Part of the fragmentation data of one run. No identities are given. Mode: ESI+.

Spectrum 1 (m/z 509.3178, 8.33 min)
142.126:23 158.967:16 171.151:19 221.806:18 222.102:18 273.305:18 302.213:16 304.963:19 314.296:20 370.189:17 371.162:21 372.152:23 393.233:16 471.122:23 492.351:20 506.331:26 507.331:56 509.321:100

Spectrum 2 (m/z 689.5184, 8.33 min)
216.924:6 225.045:7 282.960:6 296.870:6 299.055:5 321.153:7 354.258:7 360.334:7 404.939:5 431.344:6 622.293:6 668.952:6 673.831:5 686.274:5 686.443:25 686.957:7 687.446:29 689.516:100

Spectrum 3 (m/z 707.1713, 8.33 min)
137.056:13 177.089:12 199.119:12 221.151:12 226.958:14 359.201:12 367.246:13 380.108:15 431.158:12 532.527:17 561.812:12 565.427:12 620.401:12 661.673:13 672.447:12 705.481:15 705.493:25 707.169:100

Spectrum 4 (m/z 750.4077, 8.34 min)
205.087:9 216.915:6 251.092:33 441.291:7 499.087:6 576.357:7 653.337:6 655.288:6 693.352:21 694.358:10 709.383:100 710.387:67 711.377:62 712.378:19 713.403:10 747.496:6 747.997:10 748.514:10

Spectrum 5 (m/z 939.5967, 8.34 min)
217.107:2 219.176:14 226.954:3 267.121:2 584.972:2 600.468:2 631.381:2 633.408:2 640.436:2 661.414:6 662.348:2 662.399:4 663.424:3 687.600:2 768.228:2 829.487:2 937.659:2 939.593:100

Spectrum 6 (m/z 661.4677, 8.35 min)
151.071:9 207.063:6 223.141:6 225.077:15 324.321:5 377.198:6 437.213:12 438.225:5 495.272:5 549.340:23 550.341:6 577.449:7 591.376:6 599.442:8 601.446:8 658.497:5 659.449:7 661.464:100

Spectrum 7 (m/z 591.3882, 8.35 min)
139.071:10 193.046:9 211.060:15 211.086:8 213.076:11 279.153:8 309.128:12 479.263:41 480.271:15 481.279:13 485.226:10 535.316:10 552.337:9 554.088:9 588.554:12 589.363:13 589.429:17 591.381:100

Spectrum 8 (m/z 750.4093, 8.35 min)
205.092:8 223.092:8 233.086:11 251.094:21 252.094:8 387.210:8 489.188:8 505.187:9 631.429:10 693.358:20 694.358:9 695.350:19 709.377:100 710.382:45 711.385:42 712.381:17 747.502:12 747.560:10

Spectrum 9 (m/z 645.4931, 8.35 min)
170.940:8 200.960:8 216.921:7 220.128:9 313.210:9 325.085:8 363.282:8 373.147:8 517.324:8 556.395:9 587.430:9 592.370:8 605.595:9 640.516:8 642.426:22 642.924:11 643.484:8 645.488:100

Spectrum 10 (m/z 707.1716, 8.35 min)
107.053:37 122.102:29 129.969:25 224.067:25 227.200:25 311.296:26 355.112:25 369.129:24 418.951:32 481.228:30 487.346:25 557.461:29 593.397:25 619.414:25 704.830:26 705.377:25 705.483:68 707.171:100

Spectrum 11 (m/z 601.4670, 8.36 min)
107.967:8 135.006:7 135.045:7 155.051:7 177.118:8 225.108:9 311.293:8 387.112:7 391.321:7 421.255:10 473.314:7 474.207:7 505.336:8 531.002:8 598.418:10 598.905:14 599.542:7 601.462:100

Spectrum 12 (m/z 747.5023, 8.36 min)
189.082:9 205.083:10 234.088:8 251.093:55 252.089:10 262.146:10 269.097:8 308.146:8 463.220:10 684.516:7 693.349:27 694.339:10 709.378:100 710.381:31 711.380:32 744.534:21 745.549:16 747.498:30

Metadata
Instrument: maXis
Material: natural product library compound MLS001047529
Method: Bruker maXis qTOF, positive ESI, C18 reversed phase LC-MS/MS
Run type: standard
Project: NIH Natural Products Library
MassIVE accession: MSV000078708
